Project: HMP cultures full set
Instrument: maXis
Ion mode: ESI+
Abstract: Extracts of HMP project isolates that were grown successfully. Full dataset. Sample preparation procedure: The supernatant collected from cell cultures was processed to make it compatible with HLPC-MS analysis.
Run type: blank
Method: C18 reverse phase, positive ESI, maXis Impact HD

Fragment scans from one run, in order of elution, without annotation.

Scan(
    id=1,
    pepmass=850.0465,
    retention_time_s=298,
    msms=[(228.9103, 10), (246.9146, 5), (248.9172, 5), (452.9311, 5), (611.7260, 5), (675.9749, 8), (788.9669, 5), (808.0050, 100), (808.9963, 18), (850.0428, 13)]
)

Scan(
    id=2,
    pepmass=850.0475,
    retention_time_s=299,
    msms=[(116.0021, 7), (245.9350, 15), (431.9474, 7), (451.9575, 8), (543.9678, 7), (743.0024, 8), (807.9979, 100), (809.0092, 22), (848.2070, 7), (850.0533, 13)]
)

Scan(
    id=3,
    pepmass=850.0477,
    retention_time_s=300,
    msms=[(227.9296, 7), (228.9116, 8), (259.9653, 7), (388.9970, 10), (478.1470, 9), (543.9709, 10), (563.9698, 7), (676.0076, 7), (808.0001, 100), (809.0010, 20)]
)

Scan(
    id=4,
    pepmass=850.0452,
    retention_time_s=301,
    msms=[(175.9917, 10), (185.9509, 8), (246.9188, 8), (247.9218, 7), (557.8817, 10), (675.9735, 13), (677.9579, 8), (807.9948, 100), (809.0146, 22), (850.0403, 20)]
)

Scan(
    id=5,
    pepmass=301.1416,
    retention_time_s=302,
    msms=[(101.0697, 12), (130.9984, 10), (151.1508, 14), (230.2038, 12), (231.1226, 12), (241.1028, 12), (243.0567, 10), (253.1476, 13), (255.1032, 12), (301.1434, 100)]
)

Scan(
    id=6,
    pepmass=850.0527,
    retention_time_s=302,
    msms=[(212.9122, 10), (228.9086, 14), (245.9357, 18), (248.9178, 15), (675.9859, 21), (807.9977, 100), (808.1254, 10), (809.0099, 12), (809.9973, 12), (850.0466, 18)]
)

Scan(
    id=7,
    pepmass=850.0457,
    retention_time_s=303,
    msms=[(230.9277, 6), (232.8904, 6), (245.9323, 7), (339.9405, 11), (543.9468, 6), (675.9786, 17), (807.9965, 100), (809.0067, 23), (809.9938, 5), (850.0339, 10)]
)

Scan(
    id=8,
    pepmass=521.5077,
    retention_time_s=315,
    msms=[(245.9445, 16), (247.9352, 15), (281.1686, 12), (319.9263, 17), (384.4684, 17), (395.4838, 13), (397.2073, 15), (451.4985, 39), (453.0096, 19), (498.4883, 100)]
)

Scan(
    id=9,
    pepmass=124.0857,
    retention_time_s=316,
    msms=[(80.0487, 7), (83.0688, 10), (84.9630, 5), (101.9900, 10), (107.0487, 8), (113.9646, 5), (119.0042, 8), (124.0857, 100)]
)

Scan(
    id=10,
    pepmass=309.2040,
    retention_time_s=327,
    msms=[(97.0936, 17), (111.0431, 18), (135.0823, 14), (192.8430, 13), (195.0100, 16), (221.1508, 20), (253.9512, 16), (307.1543, 20), (307.1842, 14), (309.2027, 100)]
)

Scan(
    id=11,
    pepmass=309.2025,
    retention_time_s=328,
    msms=[(80.9481, 8), (102.0893, 10), (123.0770, 9), (123.1123, 6), (138.0308, 7), (149.0133, 7), (170.9971, 6), (224.1281, 8), (257.9767, 9), (309.2034, 100)]
)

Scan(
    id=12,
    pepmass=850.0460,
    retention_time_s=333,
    msms=[(175.9939, 5), (212.9130, 6), (246.9012, 5), (287.9977, 4), (296.1213, 6), (675.9819, 10), (787.0005, 5), (807.9943, 100), (808.9966, 10), (850.0438, 11)]
)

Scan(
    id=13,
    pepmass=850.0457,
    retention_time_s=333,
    msms=[(148.0744, 4), (269.9823, 4), (299.9292, 4), (377.1832, 4), (451.9569, 5), (543.5284, 4), (808.0013, 100), (809.0045, 24), (810.0167, 4), (850.0490, 12)]
)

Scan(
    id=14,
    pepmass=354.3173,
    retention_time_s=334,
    msms=[(79.0209, 17), (84.9660, 15), (95.0133, 19), (99.0639, 22), (113.0769, 30), (151.1084, 16), (295.2809, 23), (313.2924, 35), (331.3038, 100), (332.3072, 17)]
)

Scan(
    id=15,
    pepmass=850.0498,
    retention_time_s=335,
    msms=[(185.9491, 7), (245.9408, 19), (246.9205, 5), (304.9632, 8), (388.9931, 6), (675.9861, 15), (676.9644, 7), (718.8187, 6), (808.0023, 100), (808.9893, 8)]
)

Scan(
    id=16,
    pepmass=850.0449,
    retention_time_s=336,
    msms=[(222.0008, 8), (225.9290, 9), (227.9385, 9), (245.9361, 18), (278.1844, 8), (299.9236, 9), (662.3890, 6), (693.9432, 8), (808.0017, 100), (809.0064, 12)]
)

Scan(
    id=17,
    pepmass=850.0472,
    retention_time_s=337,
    msms=[(227.9295, 13), (246.9273, 8), (369.9745, 6), (441.9883, 13), (514.9644, 6), (563.9685, 8), (675.9692, 9), (808.0013, 100), (809.0101, 25), (850.0421, 8)]
)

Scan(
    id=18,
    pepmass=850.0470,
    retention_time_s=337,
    msms=[(234.9688, 6), (245.9237, 6), (319.9298, 7), (563.9685, 7), (655.9883, 7), (675.9847, 10), (807.9038, 7), (808.0015, 100), (809.0042, 13), (850.0376, 7)]
)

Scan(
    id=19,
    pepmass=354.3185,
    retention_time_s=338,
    msms=[(77.0036, 27), (121.0649, 18), (131.0884, 20), (149.0996, 14), (261.0306, 13), (313.2927, 44), (314.2964, 26), (331.3025, 100), (332.3068, 34), (354.3183, 19)]
)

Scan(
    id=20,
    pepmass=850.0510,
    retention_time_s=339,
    msms=[(175.9908, 9), (176.2000, 10), (234.9703, 12), (248.9140, 9), (359.9441, 10), (388.1082, 9), (563.9561, 11), (675.9877, 9), (807.9976, 100), (808.9937, 20)]
)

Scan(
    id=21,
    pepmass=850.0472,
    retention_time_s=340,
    msms=[(175.9926, 8), (224.1069, 8), (225.9326, 9), (245.9381, 24), (369.2677, 7), (445.1194, 6), (675.9815, 7), (808.0081, 100), (809.0068, 14), (850.0441, 7)]
)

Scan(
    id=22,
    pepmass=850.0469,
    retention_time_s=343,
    msms=[(255.8467, 7), (520.7793, 8), (523.9254, 7), (543.4175, 8), (543.9545, 8), (563.9488, 8), (675.9805, 11), (808.0013, 100), (809.0053, 29), (850.0394, 10)]
)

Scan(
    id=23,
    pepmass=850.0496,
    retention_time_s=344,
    msms=[(245.9348, 7), (248.9134, 5), (278.9766, 4), (299.9218, 9), (311.0666, 4), (675.9971, 9), (807.9983, 100), (808.9905, 12), (810.0072, 11), (850.0452, 6)]
)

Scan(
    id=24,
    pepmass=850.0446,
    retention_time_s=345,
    msms=[(212.9149, 8), (227.9248, 9), (247.9297, 7), (344.9345, 6), (396.0228, 8), (675.9875, 11), (694.0072, 7), (808.0026, 100), (809.0064, 16), (850.0533, 15)]
)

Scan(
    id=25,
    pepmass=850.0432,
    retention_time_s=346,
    msms=[(212.9122, 14), (233.9158, 13), (245.9364, 19), (247.9314, 13), (319.9376, 14), (543.9600, 17), (563.9809, 17), (675.9723, 25), (807.9969, 100), (808.9960, 26)]
)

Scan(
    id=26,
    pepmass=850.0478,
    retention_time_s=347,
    msms=[(227.9288, 5), (245.9392, 5), (246.9211, 9), (254.9682, 5), (432.9497, 5), (489.9916, 5), (807.9188, 5), (808.0029, 100), (809.0127, 13), (850.0380, 11)]
)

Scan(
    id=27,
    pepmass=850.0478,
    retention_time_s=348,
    msms=[(87.0464, 5), (225.1089, 5), (246.9167, 8), (247.9301, 5), (339.9424, 5), (451.9535, 7), (675.9820, 9), (808.0049, 100), (809.0011, 22), (850.0455, 16)]
)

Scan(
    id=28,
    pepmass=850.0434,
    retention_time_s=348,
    msms=[(245.9333, 8), (248.9327, 6), (266.9346, 5), (290.9324, 7), (319.9357, 6), (676.0002, 12), (694.9993, 6), (808.0000, 100), (809.0023, 14), (850.0518, 20)]
)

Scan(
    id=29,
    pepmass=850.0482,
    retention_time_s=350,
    msms=[(248.9159, 8), (358.9410, 11), (367.1463, 7), (431.9426, 8), (563.9586, 15), (583.9749, 12), (675.9789, 16), (808.0014, 100), (808.9915, 22), (850.0558, 10)]
)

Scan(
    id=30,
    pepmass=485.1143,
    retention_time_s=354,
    msms=[(227.0204, 1), (236.1525, 2), (292.0586, 2), (338.9230, 1), (344.1519, 1), (357.0764, 2), (419.1674, 1), (479.2085, 1), (480.7597, 2), (485.1127, 100)]
)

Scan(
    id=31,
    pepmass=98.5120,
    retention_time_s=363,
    msms=[(79.0182, 15), (87.0038, 13), (88.0072, 16), (88.0171, 16), (88.0423, 9), (97.0097, 100)]
)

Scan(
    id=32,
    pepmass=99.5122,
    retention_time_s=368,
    msms=[(83.9991, 12), (86.0197, 14), (88.0023, 12), (88.0237, 15), (89.0036, 15), (97.0103, 100), (97.0276, 26), (98.0074, 14)]
)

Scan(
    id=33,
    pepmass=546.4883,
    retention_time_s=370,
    msms=[(107.0872, 5), (114.0898, 5), (115.9627, 5), (149.1355, 5), (173.1266, 5), (381.4124, 5), (526.5068, 7), (527.0006, 10), (528.4841, 7), (546.4895, 100)]
)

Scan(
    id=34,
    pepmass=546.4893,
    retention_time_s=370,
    msms=[(95.0852, 14), (147.0926, 7), (173.1310, 7), (207.0993, 7), (247.9391, 8), (479.8382, 7), (484.9919, 7), (526.5096, 12), (528.4814, 9), (546.4886, 100)]
)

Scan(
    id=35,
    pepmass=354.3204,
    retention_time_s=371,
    msms=[(77.0065, 19), (79.0192, 25), (89.0418, 21), (121.0690, 21), (127.0939, 19), (295.2752, 20), (313.2944, 61), (314.2967, 18), (331.3045, 100), (332.3016, 26)]
)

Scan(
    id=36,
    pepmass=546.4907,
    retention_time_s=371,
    msms=[(135.1176, 8), (166.9462, 8), (241.0229, 8), (291.9283, 7), (453.9903, 11), (526.4941, 8), (528.4852, 15), (530.5073, 10), (538.7258, 8), (546.4884, 100)]
)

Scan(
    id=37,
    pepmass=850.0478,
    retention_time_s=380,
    msms=[(175.9961, 6), (228.9115, 7), (245.9320, 9), (297.9262, 6), (371.1006, 6), (563.9677, 6), (675.9862, 17), (808.0026, 100), (809.0015, 26), (850.0471, 9)]
)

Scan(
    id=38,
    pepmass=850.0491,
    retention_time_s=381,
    msms=[(212.9158, 6), (248.9172, 7), (347.1073, 9), (371.0756, 6), (464.9504, 5), (675.9797, 24), (807.9979, 100), (809.0201, 21), (810.0071, 5), (850.0486, 11)]
)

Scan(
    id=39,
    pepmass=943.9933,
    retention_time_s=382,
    msms=[(117.9567, 11), (147.0505, 11), (264.8862, 10), (265.1809, 11), (270.9583, 10), (517.3768, 12), (518.1373, 11), (610.7479, 11), (829.5862, 12), (943.9935, 100)]
)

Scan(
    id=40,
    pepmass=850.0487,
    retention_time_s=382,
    msms=[(243.9415, 12), (245.9357, 12), (317.9391, 9), (369.9258, 10), (371.0962, 10), (675.9675, 28), (757.9239, 9), (807.9049, 11), (807.9994, 100), (808.9957, 24)]
)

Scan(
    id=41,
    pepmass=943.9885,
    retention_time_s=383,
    msms=[(279.1937, 15), (281.9485, 14), (355.0728, 11), (389.8203, 14), (488.1815, 11), (500.8257, 16), (563.5016, 12), (577.7372, 11), (595.6683, 11), (943.9924, 100)]
)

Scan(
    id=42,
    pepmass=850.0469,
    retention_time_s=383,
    msms=[(216.9548, 18), (245.9310, 11), (246.9261, 24), (266.9228, 14), (344.9319, 11), (655.9843, 12), (675.9842, 11), (807.8673, 11), (807.9952, 100), (850.0463, 19)]
)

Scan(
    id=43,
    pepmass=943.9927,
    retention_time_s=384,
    msms=[(210.9325, 9), (331.0055, 8), (348.9349, 11), (370.0936, 9), (410.7898, 8), (458.9431, 11), (601.2996, 8), (785.5873, 13), (829.0320, 9), (943.9951, 100)]
)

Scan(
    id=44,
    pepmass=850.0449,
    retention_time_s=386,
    msms=[(153.9914, 5), (212.9184, 5), (244.9184, 5), (245.9368, 8), (248.9223, 5), (319.9370, 6), (543.9562, 5), (808.0008, 100), (809.0120, 14), (850.0423, 11)]
)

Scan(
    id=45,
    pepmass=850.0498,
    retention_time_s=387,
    msms=[(245.9294, 7), (248.9093, 8), (563.9404, 10), (563.9837, 8), (675.9747, 14), (808.0001, 100), (808.9953, 14), (809.0250, 16), (810.0255, 7), (850.0528, 10)]
)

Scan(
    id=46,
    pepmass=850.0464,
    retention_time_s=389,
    msms=[(245.9061, 5), (245.9388, 9), (266.9947, 5), (299.9294, 6), (563.9357, 5), (675.9858, 12), (808.0010, 100), (808.9843, 10), (809.0231, 15), (850.0479, 12)]
)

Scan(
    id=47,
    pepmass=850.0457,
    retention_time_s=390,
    msms=[(233.0888, 5), (246.9158, 8), (319.9391, 6), (513.7161, 6), (655.9716, 5), (675.9338, 6), (675.9819, 19), (808.0026, 100), (809.0093, 21), (850.0460, 25)]
)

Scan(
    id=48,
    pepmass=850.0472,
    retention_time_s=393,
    msms=[(243.9418, 6), (245.9382, 10), (246.9209, 6), (288.9286, 8), (563.9673, 6), (675.9655, 6), (808.0016, 100), (809.0019, 17), (810.0437, 6), (850.0464, 21)]
)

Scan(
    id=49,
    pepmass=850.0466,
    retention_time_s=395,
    msms=[(183.9543, 9), (212.9164, 6), (236.9605, 6), (244.9158, 6), (245.9403, 12), (543.9651, 7), (675.9641, 9), (807.9994, 100), (809.0068, 16), (850.0446, 14)]
)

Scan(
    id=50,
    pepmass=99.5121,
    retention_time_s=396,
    msms=[(79.0003, 12), (80.9713, 10), (87.0043, 12), (88.0052, 9), (88.0214, 9), (89.0012, 8), (89.0328, 9), (89.8990, 9), (97.0099, 100), (98.0079, 17)]
)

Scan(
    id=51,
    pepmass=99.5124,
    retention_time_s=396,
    msms=[(79.0016, 15), (79.0180, 5), (87.0023, 16), (88.0035, 23), (93.0022, 5), (97.0098, 100), (98.0065, 21)]
)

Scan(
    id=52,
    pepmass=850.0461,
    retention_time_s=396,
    msms=[(90.0189, 10), (212.9232, 19), (247.9116, 10), (257.9679, 11), (563.9748, 12), (675.9822, 13), (807.2488, 10), (808.0012, 100), (809.0135, 28), (850.0443, 41)]
)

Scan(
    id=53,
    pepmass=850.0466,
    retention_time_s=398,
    msms=[(157.0858, 5), (247.9304, 5), (520.2723, 7), (543.9661, 10), (610.5059, 6), (675.9778, 5), (787.9977, 6), (808.0011, 100), (809.0096, 27), (850.0528, 11)]
)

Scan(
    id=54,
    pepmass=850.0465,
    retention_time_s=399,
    msms=[(190.9083, 8), (212.9101, 12), (232.9212, 7), (245.9397, 9), (246.9331, 7), (297.9338, 6), (807.9252, 7), (807.9962, 100), (808.9786, 16), (850.0477, 11)]
)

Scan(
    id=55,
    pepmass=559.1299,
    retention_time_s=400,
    msms=[(98.9865, 2), (216.0070, 2), (225.0670, 5), (228.0412, 3), (357.0706, 4), (373.1003, 3), (374.0921, 3), (507.5092, 3), (521.8609, 3), (559.1304, 100)]
)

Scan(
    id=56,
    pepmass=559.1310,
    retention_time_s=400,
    msms=[(223.0624, 1), (225.0486, 2), (270.9752, 1), (301.0591, 2), (301.2198, 1), (357.0701, 3), (358.0757, 3), (371.0988, 2), (373.1014, 4), (559.1324, 100)]
)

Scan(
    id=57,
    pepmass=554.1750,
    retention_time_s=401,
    msms=[(223.0644, 91), (224.0657, 24), (225.0423, 50), (285.0065, 19), (299.0605, 54), (355.0690, 100), (356.0730, 30), (371.1006, 89), (372.1042, 31), (373.0939, 33)]
)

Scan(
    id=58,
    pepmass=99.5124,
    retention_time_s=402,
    msms=[(88.0037, 28), (88.0225, 13), (89.0027, 12), (93.0032, 6), (97.0090, 100), (97.0290, 7), (97.1103, 10), (98.0107, 26)]
)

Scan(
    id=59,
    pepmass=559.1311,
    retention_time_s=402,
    msms=[(80.9484, 6), (82.9430, 5), (226.1812, 8), (229.1234, 6), (301.0561, 8), (302.0653, 6), (413.2765, 6), (486.6781, 7), (557.4974, 6), (559.1358, 100)]
)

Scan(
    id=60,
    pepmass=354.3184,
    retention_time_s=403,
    msms=[(95.0162, 35), (117.0732, 37), (131.0904, 29), (147.0808, 32), (313.2907, 62), (314.2957, 28), (331.3090, 100), (332.2807, 23), (332.3056, 45), (354.3186, 31)]
)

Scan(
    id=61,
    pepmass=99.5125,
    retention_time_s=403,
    msms=[(79.0160, 8), (87.0050, 8), (88.0053, 33), (89.0012, 24), (92.9428, 8), (97.0099, 100), (98.0082, 34)]
)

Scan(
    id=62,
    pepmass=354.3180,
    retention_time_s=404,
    msms=[(75.0263, 32), (77.0045, 20), (95.0153, 30), (97.0477, 12), (117.0710, 25), (147.0867, 18), (295.2868, 16), (313.2924, 49), (331.3010, 100), (332.3023, 41)]
)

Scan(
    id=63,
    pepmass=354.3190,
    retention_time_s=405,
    msms=[(77.0037, 20), (93.0345, 25), (95.0143, 20), (117.0745, 20), (131.0860, 35), (313.2927, 68), (314.2892, 28), (331.3034, 100), (332.3064, 28), (354.3209, 40)]
)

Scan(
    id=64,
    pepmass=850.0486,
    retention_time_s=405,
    msms=[(175.9788, 5), (245.9348, 11), (246.9237, 5), (299.9294, 6), (357.0813, 5), (431.9531, 5), (675.9929, 7), (807.9951, 100), (808.9960, 22), (850.0507, 16)]
)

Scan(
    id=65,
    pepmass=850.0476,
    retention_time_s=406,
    msms=[(212.9120, 6), (245.9356, 11), (246.9246, 7), (563.9677, 13), (618.6483, 5), (655.9795, 9), (675.9799, 9), (807.9993, 100), (808.9953, 35), (810.0123, 6)]
)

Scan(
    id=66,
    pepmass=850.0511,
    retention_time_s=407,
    msms=[(245.9364, 6), (299.9302, 4), (355.0722, 5), (367.9309, 4), (563.9797, 5), (630.2424, 5), (675.9790, 5), (807.9991, 100), (808.9999, 16), (850.0554, 10)]
)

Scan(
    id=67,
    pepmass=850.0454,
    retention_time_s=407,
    msms=[(126.0313, 5), (245.9407, 16), (299.9291, 6), (319.9290, 6), (446.1115, 6), (478.0769, 5), (543.9611, 7), (655.9572, 5), (808.0004, 100), (809.0004, 15)]
)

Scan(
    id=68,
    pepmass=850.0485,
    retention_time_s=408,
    msms=[(153.9872, 6), (183.9541, 5), (245.9337, 10), (563.9694, 5), (675.9885, 5), (693.9960, 5), (808.0018, 100), (808.9987, 20), (810.0046, 6), (850.0455, 12)]
)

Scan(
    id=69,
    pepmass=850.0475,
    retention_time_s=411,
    msms=[(234.9565, 17), (245.9346, 10), (246.9140, 8), (317.9378, 8), (563.9692, 11), (656.9772, 8), (807.9380, 8), (808.0015, 100), (809.0032, 14), (850.0596, 11)]
)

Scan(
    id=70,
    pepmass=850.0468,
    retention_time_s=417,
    msms=[(175.9851, 15), (245.9393, 11), (246.9199, 12), (248.9163, 13), (317.9404, 10), (451.9521, 11), (655.9767, 12), (808.0005, 100), (809.9999, 21), (850.0546, 13)]
)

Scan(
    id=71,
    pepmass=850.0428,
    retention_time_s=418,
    msms=[(140.0643, 6), (145.0872, 10), (228.9123, 16), (244.9234, 6), (245.9339, 11), (501.9590, 7), (675.9819, 14), (694.9917, 7), (808.0013, 100), (809.0025, 15)]
)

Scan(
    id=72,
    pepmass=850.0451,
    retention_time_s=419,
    msms=[(243.9356, 11), (245.9313, 21), (564.9683, 9), (583.9825, 8), (675.9733, 10), (676.0287, 9), (807.8080, 8), (807.9958, 100), (809.0074, 13), (850.0418, 17)]
)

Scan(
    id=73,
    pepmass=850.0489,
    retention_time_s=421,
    msms=[(151.0275, 5), (212.9219, 9), (319.9320, 9), (655.9677, 5), (675.9716, 11), (676.0220, 5), (807.9995, 100), (808.9929, 24), (810.0145, 8), (850.0474, 14)]
)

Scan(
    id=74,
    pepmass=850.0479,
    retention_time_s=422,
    msms=[(168.0356, 10), (175.9903, 8), (297.9397, 8), (372.9953, 6), (431.9547, 12), (532.3196, 6), (675.9847, 18), (807.9988, 100), (808.9870, 20), (850.0446, 9)]
)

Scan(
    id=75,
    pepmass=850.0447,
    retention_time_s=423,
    msms=[(149.9463, 7), (175.9897, 7), (245.9348, 8), (246.9167, 6), (317.9398, 5), (563.9609, 9), (675.9735, 9), (807.9970, 100), (809.0122, 20), (850.0445, 17)]
)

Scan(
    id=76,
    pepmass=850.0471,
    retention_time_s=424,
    msms=[(193.9952, 7), (212.9199, 7), (236.9818, 6), (245.9322, 9), (317.9417, 6), (655.9682, 8), (675.9919, 10), (808.0012, 100), (808.9988, 21), (850.0524, 6)]
)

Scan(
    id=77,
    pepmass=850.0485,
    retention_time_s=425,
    msms=[(243.9468, 9), (245.9343, 14), (246.9229, 8), (371.0927, 6), (675.9480, 14), (675.9735, 13), (807.9388, 11), (808.0008, 100), (809.0121, 16), (850.0470, 15)]
)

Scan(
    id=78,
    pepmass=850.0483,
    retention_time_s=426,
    msms=[(245.9404, 8), (247.9360, 6), (248.9138, 5), (492.2181, 4), (543.9600, 6), (675.9847, 7), (676.9866, 5), (808.0005, 100), (809.0071, 11), (850.0522, 13)]
)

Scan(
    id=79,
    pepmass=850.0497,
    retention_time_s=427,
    msms=[(185.9457, 8), (188.0955, 9), (246.9239, 14), (339.9377, 8), (371.1261, 8), (675.9860, 11), (808.0045, 100), (809.0145, 12), (810.0073, 8), (850.0411, 13)]
)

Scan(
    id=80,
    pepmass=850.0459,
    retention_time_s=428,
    msms=[(190.9788, 5), (229.0112, 6), (299.9234, 9), (652.5721, 6), (675.9769, 10), (695.9837, 8), (808.0014, 100), (809.0099, 15), (810.0199, 7), (850.0510, 7)]
)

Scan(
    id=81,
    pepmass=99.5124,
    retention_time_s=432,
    msms=[(88.0067, 45), (89.0026, 32), (92.9521, 22), (97.0093, 100), (98.0077, 72)]
)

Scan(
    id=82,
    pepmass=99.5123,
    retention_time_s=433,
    msms=[(74.9370, 5), (78.9977, 18), (79.9977, 8), (88.0042, 28), (89.0026, 12), (97.0098, 100), (98.0071, 40)]
)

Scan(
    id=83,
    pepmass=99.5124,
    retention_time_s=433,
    msms=[(78.9978, 10), (84.9488, 8), (88.0044, 55), (88.0245, 7), (89.0042, 7), (91.0189, 7), (92.9993, 7), (96.9899, 8), (97.0107, 100), (98.0058, 31)]
)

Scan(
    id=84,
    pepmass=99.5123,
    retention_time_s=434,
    msms=[(79.9929, 7), (82.0612, 5), (83.9976, 7), (87.0038, 8), (88.0041, 85), (89.0037, 29), (93.0011, 7), (96.0082, 11), (97.0099, 100), (98.0076, 22)]
)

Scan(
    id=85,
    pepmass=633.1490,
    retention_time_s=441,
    msms=[(223.0662, 2), (225.0433, 4), (267.0031, 2), (268.9789, 3), (301.0558, 3), (357.0693, 5), (373.1058, 3), (431.0982, 2), (447.1284, 2), (633.1500, 100)]
)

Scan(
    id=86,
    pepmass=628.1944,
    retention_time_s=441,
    msms=[(223.0611, 41), (225.0427, 75), (226.0428, 23), (285.0078, 34), (297.0861, 20), (299.0626, 43), (355.0685, 55), (356.0701, 22), (371.0988, 100), (429.0882, 25)]
)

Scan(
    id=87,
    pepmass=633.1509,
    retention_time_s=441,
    msms=[(223.0624, 5), (225.0493, 3), (302.0499, 2), (355.0688, 2), (357.0654, 5), (358.0682, 2), (371.1017, 3), (372.1098, 2), (373.0881, 4), (633.1505, 100)]
)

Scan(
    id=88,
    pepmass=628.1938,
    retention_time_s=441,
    msms=[(167.0532, 18), (207.0319, 18), (223.0634, 38), (225.0430, 59), (266.9978, 18), (281.0541, 21), (299.0617, 47), (355.0692, 72), (371.1006, 100), (372.1079, 20)]
)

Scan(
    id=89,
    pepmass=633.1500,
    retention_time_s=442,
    msms=[(190.9010, 6), (223.0593, 8), (224.0607, 7), (226.0439, 4), (299.0609, 5), (357.0753, 10), (371.1052, 5), (373.0941, 8), (375.1046, 4), (633.1486, 100)]
)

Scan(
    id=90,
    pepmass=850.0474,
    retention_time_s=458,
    msms=[(245.9336, 7), (299.9261, 10), (348.9829, 6), (411.9528, 8), (451.9532, 6), (583.9712, 7), (675.9769, 13), (808.0064, 100), (808.0780, 7), (809.0079, 16)]
)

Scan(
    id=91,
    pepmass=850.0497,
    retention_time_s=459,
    msms=[(151.0113, 8), (184.8909, 8), (245.9341, 16), (583.9772, 9), (655.9811, 7), (676.0046, 13), (808.0007, 100), (809.0072, 36), (810.0144, 8), (850.0614, 20)]
)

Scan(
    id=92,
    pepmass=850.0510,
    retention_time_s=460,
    msms=[(146.1051, 9), (227.9234, 8), (236.9722, 8), (245.9310, 13), (563.9678, 15), (583.9614, 8), (655.9924, 9), (807.9940, 100), (808.9941, 23), (850.0454, 20)]
)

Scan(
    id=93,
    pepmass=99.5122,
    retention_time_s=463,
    msms=[(79.0001, 21), (79.0185, 12), (88.0040, 75), (89.0022, 20), (97.0094, 100), (98.0071, 52)]
)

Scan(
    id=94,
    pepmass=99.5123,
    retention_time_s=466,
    msms=[(78.9986, 25), (88.0049, 82), (97.0100, 100)]
)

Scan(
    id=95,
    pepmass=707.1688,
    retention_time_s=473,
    msms=[(168.0410, 2), (300.0610, 3), (355.0714, 4), (356.0730, 3), (357.0634, 3), (372.0804, 3), (373.0996, 5), (432.0781, 3), (563.5077, 3), (707.1695, 100)]
)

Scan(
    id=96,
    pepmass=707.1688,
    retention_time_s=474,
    msms=[(223.0639, 6), (224.0627, 3), (299.0627, 4), (356.0674, 5), (361.0255, 4), (372.1043, 4), (429.0900, 4), (447.1189, 3), (705.5377, 3), (707.1658, 100)]
)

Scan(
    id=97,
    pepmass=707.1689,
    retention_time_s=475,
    msms=[(80.9513, 4), (108.0880, 4), (207.0293, 5), (301.0688, 4), (355.0684, 8), (357.0669, 6), (368.8949, 4), (372.0951, 6), (446.1162, 4), (707.1703, 100)]
)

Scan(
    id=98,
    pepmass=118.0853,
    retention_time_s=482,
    msms=[(94.9430, 17), (118.0844, 100)]
)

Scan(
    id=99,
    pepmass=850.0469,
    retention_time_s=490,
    msms=[(232.9252, 6), (245.9434, 10), (262.0883, 5), (299.9272, 6), (451.9487, 7), (655.9711, 10), (675.9753, 6), (807.9993, 100), (809.0066, 19), (850.0466, 18)]
)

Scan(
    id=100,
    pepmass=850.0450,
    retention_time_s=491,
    msms=[(223.0640, 8), (245.9405, 15), (246.9175, 9), (286.8331, 8), (317.9345, 11), (675.9769, 12), (808.0008, 100), (809.0275, 15), (810.0059, 14), (850.0485, 22)]
)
